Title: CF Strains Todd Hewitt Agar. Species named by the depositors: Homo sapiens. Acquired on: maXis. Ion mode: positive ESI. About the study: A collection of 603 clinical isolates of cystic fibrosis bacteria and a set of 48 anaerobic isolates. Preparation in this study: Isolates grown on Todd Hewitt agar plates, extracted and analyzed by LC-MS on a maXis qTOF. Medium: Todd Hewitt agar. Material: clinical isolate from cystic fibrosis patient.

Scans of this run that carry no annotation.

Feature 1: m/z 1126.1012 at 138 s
strong (>30%): 188.0707 205.0957
medium (5-30%): 146.0595 205.0177 205.1430 409.1892 423.1960 572.3229 576.2722 617.1194 664.6896 781.1187 838.7767 877.3879 903.1055 922.0145 923.0481 998.3024

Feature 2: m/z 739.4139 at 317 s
strong (>30%): 229.1534 236.1378 273.1313 301.1313
medium (5-30%): 184.1639 185.0248 211.1440 219.1107 227.1008 245.1070 296.2238 366.2228 398.1830 416.7187 417.6729 467.4441 543.0913 639.7172

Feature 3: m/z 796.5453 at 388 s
strong (>30%): 796.5494
medium (5-30%): 131.0132 151.0064 164.9809 205.1057 207.9941 340.0329 379.2249 394.0150 420.2362 437.1905 439.2285 451.1698 495.0989 517.9146 641.0401 725.0897 793.5116

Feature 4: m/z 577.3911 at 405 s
strong (>30%): 577.3943
medium (5-30%): 100.0773 116.0680 120.0791 127.0032 130.9995 153.0189 173.0778 189.0733 223.1550 284.1992 309.1969 327.1878 391.0735 396.7867 399.1065 457.2884 535.8660

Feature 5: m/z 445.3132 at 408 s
strong (>30%): 445.3129
medium (5-30%): 123.1127 125.0236 162.0727 202.1074 204.9975 213.1750 226.9509 241.0285 251.0782 262.0985 268.8224 280.9806 290.0428 293.1693 316.9805 389.1332 399.0741

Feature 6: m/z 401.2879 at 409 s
strong (>30%): 401.2854
medium (5-30%): 123.0796 124.1117 145.0424 171.0722 190.8868 191.1753 229.0220 230.8971 244.8614 245.1476 284.9868 296.2874 298.2972 298.8674 305.0438 321.0281 376.2807

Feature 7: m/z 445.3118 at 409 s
strong (>30%): 445.3133
medium (5-30%): 95.0994 112.9895 166.9786 194.0336 202.1443 208.0630 213.9450 218.1614 251.9832 265.0194 299.0085 299.0498 318.9267 322.9939 329.3665 366.2495 387.2105

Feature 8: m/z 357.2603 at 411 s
strong (>30%): 357.2585
medium (5-30%): 81.0656 105.0312 109.0996 133.0666 138.0916 145.0521 174.9106 188.9529 189.0895 195.0041 205.0233 209.0621 210.9375 217.0471 242.2834 277.2148 282.2819

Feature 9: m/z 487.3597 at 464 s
strong (>30%): 487.3581
medium (5-30%): 110.1070 135.0068 147.1209 149.0125 227.8746 229.1487 231.9741 248.0293 259.1976 263.0331 277.1454 283.7736 375.0175 379.0435 394.0748 408.8314 449.3018

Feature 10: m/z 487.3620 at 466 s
strong (>30%): 487.3586
medium (5-30%): 93.0309 121.1053 164.9328 177.1582 187.0698 188.9752 191.1100 280.9348 301.2720 321.2429 322.2306 327.2134 356.2306 373.2226 385.7420 391.1174 395.2168

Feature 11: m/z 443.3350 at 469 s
strong (>30%): 443.3328
medium (5-30%): 102.0899 110.0716 115.0380 124.1120 125.0950 135.0057 176.0669 195.0015 205.1146 283.2647 288.9341 341.3231 354.0311 440.3883 440.4258 441.1938 441.2606

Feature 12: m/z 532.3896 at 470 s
strong (>30%): 107.9669 115.0764 135.0022 171.1090 173.0753 175.1317 204.0994 223.0452 228.9623 249.2613 262.0025 301.0267 346.2716 351.1680 361.0300 394.0750 396.4225 405.1700

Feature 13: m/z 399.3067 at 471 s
strong (>30%): 399.3069
medium (5-30%): 134.0200 171.0075 177.0626 191.0245 195.1791 196.1719 213.0534 226.9363 238.0200 250.0056 268.1876 272.9321 276.8212 284.2628 309.2020 311.3223 380.1978

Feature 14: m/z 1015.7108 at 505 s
strong (>30%): 685.4338 686.4344
medium (5-30%): 135.0090 176.9938 210.0463 252.9625 311.2591 351.9393 353.2649 354.3114 631.0738 685.5873 686.5210 687.4290 687.6814 839.8647 849.3915 886.5322

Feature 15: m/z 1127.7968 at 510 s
strong (>30%): 465.3567
medium (5-30%): 173.0124 310.2325 321.2423 353.2665 362.9172 465.4396 465.8771 466.3601 467.2545 475.2866 519.2509 563.5029 603.6234 706.9996 720.4625 762.8369 858.9901

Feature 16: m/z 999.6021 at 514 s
strong (>30%): 369.0612 405.0754
medium (5-30%): 98.9856 109.0333 172.0385 207.0223 243.0313 296.8267 365.1969 370.0555 370.1101 397.2185 403.4193 406.0805 407.0775 597.1112 787.5380 995.5848

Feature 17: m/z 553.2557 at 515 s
strong (>30%): 553.2546
medium (5-30%): 119.0922 137.0192 152.0662 163.0031 184.8845 188.0060 188.9230 192.1251 303.0615 310.0539 348.3870 382.8265 471.0964 479.1646 532.8514 550.6275 551.3694

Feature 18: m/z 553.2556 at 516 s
strong (>30%): 553.2540
medium (5-30%): 56.0756 87.0426 157.1207 177.1129 185.9348 246.0422 257.1056 273.9940 303.9340 312.9732 315.2418 326.9290 353.2909 391.3252 414.3649 419.1834 433.9665

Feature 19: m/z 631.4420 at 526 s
strong (>30%): 631.4373
medium (5-30%): 101.0601 134.9975 138.0519 154.0879 243.0701 248.1482 273.1389 283.2681 284.2694 286.2673 294.9355 326.2713 331.9839 350.2036 358.8159 441.3104 628.3683

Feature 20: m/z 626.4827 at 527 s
strong (>30%): 283.2648
medium (5-30%): 89.0592 130.0879 133.0950 151.8190 184.1341 199.1459 260.2361 284.2683 285.2764 340.0156 344.8087 368.3505 368.8840 394.3776 421.2936 623.3683 624.6495

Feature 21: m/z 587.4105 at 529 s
strong (>30%): 587.4097
medium (5-30%): 112.1123 138.9128 146.9112 176.0631 189.1142 231.0274 284.2695 285.2672 300.8093 309.8474 419.3570 478.9209 503.5396 508.7632 525.4160 547.2414 585.2883

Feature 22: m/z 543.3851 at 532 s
strong (>30%): 543.3859
medium (5-30%): 102.0879 109.1059 166.0834 208.9731 252.9152 270.9663 331.0320 417.2456 468.3991 488.5132 501.0045 516.6674 518.5878 540.5433 541.1894 541.3698
weak (<5%): 134.0867

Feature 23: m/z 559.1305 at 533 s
strong (>30%): 559.1334
medium (5-30%): 111.0813 215.1275 223.0644 225.0436 263.1978 275.1143 283.2618 287.0013 358.0672 366.1741 427.9211 479.1259 496.1930 556.5561 557.3654 557.3730 557.3923

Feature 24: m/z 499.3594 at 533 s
strong (>30%): 499.3606
medium (5-30%): 177.0681 184.8900 222.1733 261.1281 305.8749 360.8867 400.9478 432.4607 442.2260 461.3319 488.4391 495.1223 497.3476
weak (<5%): 107.0929 262.8625 392.2542 456.2989

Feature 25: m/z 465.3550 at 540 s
strong (>30%): 465.3555
medium (5-30%): 94.0363 133.0851 148.9956 157.0983 182.8924 193.0493 195.2042 214.0180 232.0075 254.7682 283.1078 286.8327 333.2458 337.2715 353.2293 369.3953 407.2173

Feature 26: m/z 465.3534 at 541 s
strong (>30%): 465.3551
medium (5-30%): 123.1105 162.0449 251.9894 340.9940 353.2260 354.2274 403.8140
weak (<5%): 184.9518 193.0683 198.9854 215.9325 219.1754 311.2869 362.8864 365.9451 424.2844 463.3311

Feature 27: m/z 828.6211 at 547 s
strong (>30%): 234.0961
medium (5-30%): 145.0533 166.1014 169.0659 170.0755 173.0464 198.0766 206.1012 206.1350 216.0809 234.1379 235.0993 256.9545 372.1666 577.5015 578.5110 685.4368 828.6197

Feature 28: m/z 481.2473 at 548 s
strong (>30%): 481.2474
medium (5-30%): 102.0919 176.0641 183.1397 184.8876 212.1722 226.2152 235.0422 246.0733 275.0790 277.0891 363.2202 423.4255 425.1875 426.1952 426.2281 447.3277 457.3223

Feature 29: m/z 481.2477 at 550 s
strong (>30%): 481.2453
medium (5-30%): 176.0617 209.1171 223.0602 235.0425 275.0811 275.1340 322.8195 329.1183 353.2851 371.1935 381.2805 399.2394 423.3360 425.1813 425.3549 465.1057 479.4333

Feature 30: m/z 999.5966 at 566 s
strong (>30%): 405.0779
medium (5-30%): 207.0057 214.1722 234.0833 241.0816 258.1044 261.0338 333.0609 338.1008 369.0565 370.0649 377.9957 407.0851 427.3002 646.5645 828.4745 830.4211 997.6603

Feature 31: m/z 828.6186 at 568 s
strong (>30%): 198.0778 234.0964
medium (5-30%): 87.0427 119.0315 154.1078 165.1099 166.0955 166.1297 170.0842 191.0521 206.1010 233.7428 235.0958 270.2852 415.2153 432.8369 549.6484 640.1711

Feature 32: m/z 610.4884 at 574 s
strong (>30%): 311.2931 312.2977
medium (5-30%): 123.0335 133.0813 175.0343 177.1156 234.1622 248.8315 257.0960 267.0006 273.8097 283.2596 330.1321 335.1646 489.4321 535.7417 565.3060 569.3971

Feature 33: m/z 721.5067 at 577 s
strong (>30%): 607.3847 685.4363
medium (5-30%): 79.0681 176.0695 195.0015 215.1303 239.2515 325.2725 496.2716 496.3258 551.3284 578.5286 581.5048 608.3882 609.4004 660.4579 663.4515 664.4611

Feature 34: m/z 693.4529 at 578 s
strong (>30%): 505.3502 693.4519
medium (5-30%): 87.0351 125.9077 137.1354 184.0721 197.0776 261.0569 311.2894 423.2206 437.2195 459.3051 495.2584 542.9477 597.5039 663.4362 691.4673 691.9414

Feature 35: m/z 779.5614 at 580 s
strong (>30%): 779.5624
medium (5-30%): 116.0739 120.9673 184.0738 207.9975 265.2510 495.2626 497.3047 501.3525 523.3188 524.3326 551.3279 552.3233 607.3883 608.3876 663.4504 664.4529 777.5786

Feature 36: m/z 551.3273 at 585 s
strong (>30%): 551.3250
medium (5-30%): 141.0533 147.1187 211.0955 238.1031 277.2120 291.1417 296.3442 401.3182 404.3625 405.0743 435.4673 459.2721 466.6933 488.7117 495.3524 513.3658 530.3541

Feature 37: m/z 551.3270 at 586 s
strong (>30%): 551.3257
medium (5-30%): 82.9451 89.0591 124.0899 127.0167 154.8985 174.0627 210.0437 324.0062 342.7737 346.7787 367.9679 445.3751 481.2167 515.2906 516.3832 540.7599 548.4749

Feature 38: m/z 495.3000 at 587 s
strong (>30%): 495.3011
medium (5-30%): 102.0658 137.0215 163.1452 176.0325 205.1059 217.1995 269.1553 284.8261 319.8009 355.2477 377.1842 448.0681 449.1375 479.1820 493.2240 493.3428 493.5396

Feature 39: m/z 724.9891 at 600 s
strong (>30%): 200.1178 203.1258 685.4328 686.4444
medium (5-30%): 87.0438 89.9768 117.0891 136.0690 146.1171 171.1035 229.1436 258.1686 287.1713 337.0886 689.3451 721.5744 722.5062 722.5754

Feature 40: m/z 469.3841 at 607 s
strong (>30%): 469.3853
medium (5-30%): 134.0336 135.0020 151.1456 153.1588 154.0778 176.0646 212.2384 213.1024 243.2092 251.1569 256.9040 257.0987 298.2799 341.2214 427.3690 444.0786 467.5339

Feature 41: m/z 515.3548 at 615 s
strong (>30%): 256.2598 257.2667 283.2607 513.4165 515.3559
medium (5-30%): 107.9668 134.9998 176.0614 196.0938 247.1533 274.2768 275.2786 284.2610 336.8332 345.0036 405.1736 512.5019 512.7390

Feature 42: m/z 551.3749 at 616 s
strong (>30%): 99.0834 107.0208 119.0856 169.1227 177.1604 205.1030 232.1223 251.0847 283.1142 451.7869 455.1184 476.3791 505.0928 513.6802 526.3822 548.2887 549.3078 549.4196

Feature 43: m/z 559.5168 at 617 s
strong (>30%): 557.4408 559.5156
medium (5-30%): 99.0814 115.0784 162.0146 162.0450 182.8734 190.9035 284.8113 286.1594 328.9807 332.8210 332.8718 393.4434 441.1641 495.1082 556.3375 557.4345

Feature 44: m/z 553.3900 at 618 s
strong (>30%): 553.3892
medium (5-30%): 117.0939 131.0085 194.0780 224.0109 252.8740 272.7054 282.2779 283.2601 284.8139 328.7681 385.3002 474.9874 550.6222 551.3607 551.4055 551.6257 551.7007

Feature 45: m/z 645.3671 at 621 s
strong (>30%): 645.3643
medium (5-30%): 80.9511 97.0655 161.0344 176.0641 177.1102 207.0893 343.1304 345.3249 355.2137 376.1693 403.1993 410.9804 437.1898 522.3127 529.3601 637.9891 641.9066

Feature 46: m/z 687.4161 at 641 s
strong (>30%): 687.4133
medium (5-30%): 97.1068 107.1115 130.1024 156.9365 177.0629 190.9011 265.2531 341.2115 371.1591 386.0855 518.5496 559.2165 617.5114 645.3552 669.4293 684.6363 685.4349

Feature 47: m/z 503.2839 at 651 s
strong (>30%): 503.2840
medium (5-30%): 162.0583 168.0368 175.0361 176.0911 179.0979 184.8862 256.9885 359.3108 371.1676 398.1434 411.2521 436.9380 451.2354 457.2779 500.3924 500.4280 501.3677

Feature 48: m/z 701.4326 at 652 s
strong (>30%): 701.4299
medium (5-30%): 135.0029 176.0672 190.9672 193.0828 215.1453 226.9477 233.1721 325.2682 345.2187 473.2961 496.3134 613.5602 642.5884 643.6067 698.4503 698.9485 699.4940

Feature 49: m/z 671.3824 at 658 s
strong (>30%): 671.3837
medium (5-30%): 132.9894 134.9997 260.9380 278.9184 283.2851 313.1772 325.2735 343.2296 392.0013 415.2184 519.2410 527.3583 554.3929 589.3488 632.3719 647.4279 669.4171

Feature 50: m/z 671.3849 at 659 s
strong (>30%): 671.3880
medium (5-30%): 102.1280 140.9563 141.1050 163.0055 176.0641 237.1007 281.2991 283.2591 391.9308 431.3281 432.8943 465.3564 521.5634 529.3602 545.4562 669.4409 669.6288

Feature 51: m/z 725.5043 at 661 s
strong (>30%): 685.4333 686.4363 723.4998
medium (5-30%): 87.0427 132.0963 144.0773 200.1177 203.1267 362.9253 480.2670 574.9710 577.5145 650.3923 679.4470 680.4512 683.4266 721.5984 723.4080

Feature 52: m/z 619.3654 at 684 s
strong (>30%): 619.3658
medium (5-30%): 90.9752 162.9065 170.9606 175.0368 176.0646 244.9736 268.8714 272.0524 300.9746 491.4303 493.3580 529.3691 555.8452 567.3397 616.5815 617.4173 617.5386

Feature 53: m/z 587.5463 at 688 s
strong (>30%): 587.5490
medium (5-30%): 135.0004 162.0600 174.1015 176.0633 216.9215 218.9229 224.0016 244.0468 258.2665 315.0119 326.8706 364.7477 372.2079 418.9978 460.3360 508.6096 584.5272

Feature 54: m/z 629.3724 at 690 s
strong (>30%): 629.3724
medium (5-30%): 80.9475 87.0444 111.1146 123.1150 135.0069 176.0675 207.2123 239.8082 263.0135 295.0891 296.9120 371.1545 396.1016 514.2615 521.1321 553.3547 604.9325

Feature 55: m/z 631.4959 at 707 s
strong (>30%): 474.3108 475.3119 530.3755 531.3808 586.4365
medium (5-30%): 107.0825 132.9886 176.0705 190.9996 226.9460 275.0346 418.2505 517.8698 531.4276 585.5339 585.6295 587.4508 628.7537

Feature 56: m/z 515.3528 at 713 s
strong (>30%): 256.2647 283.2631 513.4211 515.3545
medium (5-30%): 123.0426 135.0035 157.0139 176.0643 184.8902 185.8890 216.9305 218.9349 226.1558 240.2276 244.8311 257.2650 284.2829 381.8011

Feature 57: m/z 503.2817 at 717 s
strong (>30%): 503.2805
medium (5-30%): 83.0845 159.1932 176.0642 184.8853 198.0922 219.1464 227.0652 277.2216 281.9950 284.1188 295.9129 349.6572 361.2227 399.2353 437.0862 457.2748 458.2880

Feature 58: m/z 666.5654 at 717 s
strong (>30%): 269.9910 577.5157 624.0228 664.4167
medium (5-30%): 172.0959 203.1264 226.9693 276.8841 312.2983 314.2744 388.9576 394.7777 412.8407 558.8494 578.5187 596.9606 663.6004 666.5577

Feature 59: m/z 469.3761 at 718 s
strong (>30%): 103.9279 135.0022 145.1002 162.0452 176.0669 184.8899 197.0221 238.1244 268.0542 287.1740 288.1810 332.6582 340.1105 421.2155 441.4276 466.3575 467.3115 469.3774

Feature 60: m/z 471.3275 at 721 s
strong (>30%): 135.0002 176.0687 471.3271
medium (5-30%): 50.9453 84.9630 135.1129 148.0409 176.0244 184.9762 202.9647 235.7831 277.0723 287.1690 314.9594 343.2223 427.2589 469.3820 469.4715

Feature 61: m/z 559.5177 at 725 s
strong (>30%): 559.5145
medium (5-30%): 132.9886 135.0038 146.9088 158.9626 162.0460 176.0724 204.0651 222.9747 264.9839 270.9695 287.9681 303.0025 306.0309 357.1271 378.9543 515.3321 543.2861

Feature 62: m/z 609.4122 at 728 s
strong (>30%): 609.4150
medium (5-30%): 135.0032 158.0084 158.9619 184.8837 236.9805 270.9763 272.0418 299.3033 326.7838 335.0249 345.9780 369.2142 371.2108 391.9727 394.4404 411.9952 548.8728

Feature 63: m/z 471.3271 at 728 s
strong (>30%): 471.3247
medium (5-30%): 135.0036 141.1140 155.9660 176.0626 207.0171 239.1491 240.1862 277.1708 311.1808 312.1003 375.4397 385.2208 401.2842 403.1341 427.2531 443.3311 469.3315

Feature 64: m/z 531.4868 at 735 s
strong (>30%): 531.4861
medium (5-30%): 118.0921 158.9641 162.0427 176.0646 199.0588 224.9226 226.9527 256.1472 279.2213 317.1760 334.1793 336.8593 345.4067 362.7925 371.1590 411.0334 485.2985

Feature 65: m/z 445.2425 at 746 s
strong (>30%): 399.2416 400.2379 443.3340 445.2425
medium (5-30%): 135.0045 140.9617 168.0756 174.0266 176.0719 180.0358 182.8985 235.0524 242.8450 258.1021 341.1913 343.1689 382.4082 443.2648

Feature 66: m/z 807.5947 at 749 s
strong (>30%): 807.5953
medium (5-30%): 90.9771 131.0677 157.1231 162.0425 176.0655 200.9449 226.9481 270.9847 338.9673 522.9808 523.3300 525.3425 561.8755 600.9836 614.5045 741.5683 805.5444

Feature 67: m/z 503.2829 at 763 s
strong (>30%): 457.2792 503.2812
medium (5-30%): 130.1569 135.0014 162.0538 176.0655 235.2377 257.2541 269.0482 274.9890 284.8199 305.9030 317.7819 332.1404 399.2343 458.2972 501.3773 501.4171

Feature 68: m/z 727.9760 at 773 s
strong (>30%): 685.4393 686.4396
medium (5-30%): 61.9394 115.0726 145.0840 203.1329 252.1644 328.8741 338.9507 501.3271 537.4009 577.5209 593.0013 611.4067 617.6949 677.7068 687.4467 692.2014

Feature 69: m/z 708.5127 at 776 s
strong (>30%): 495.2679 551.3293 552.3317 607.3909 608.3937 663.4573 664.4561
medium (5-30%): 107.0870 135.0072 176.0699 200.9568 232.0353 283.1753 313.1991 314.3823 496.2710 497.2686 550.3071

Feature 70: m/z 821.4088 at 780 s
strong (>30%): 685.4340 686.4359
medium (5-30%): 157.1057 158.0913 158.1163 158.1483 159.1203 160.1123 162.1057 203.1287 244.1652 683.2311 684.2396 685.5291 686.5028 687.4285 688.4496 717.2797

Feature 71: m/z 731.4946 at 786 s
strong (>30%): 686.4390 687.4398
medium (5-30%): 688.4416
weak (<5%): 133.0919 204.1278 226.9523 242.2930 313.2054 392.8999 476.3752 494.0831 630.1209 663.4506 685.4338 687.3071 689.4619 727.9630 729.7985

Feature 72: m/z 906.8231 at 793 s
strong (>30%): 124.0863 226.9495 247.1668
medium (5-30%): 125.0928 158.9637 242.2810 243.2889 248.1620 270.9800 430.9153 472.9107 498.8988 566.8889 576.7162 603.5606 607.3843 634.8902 685.4403
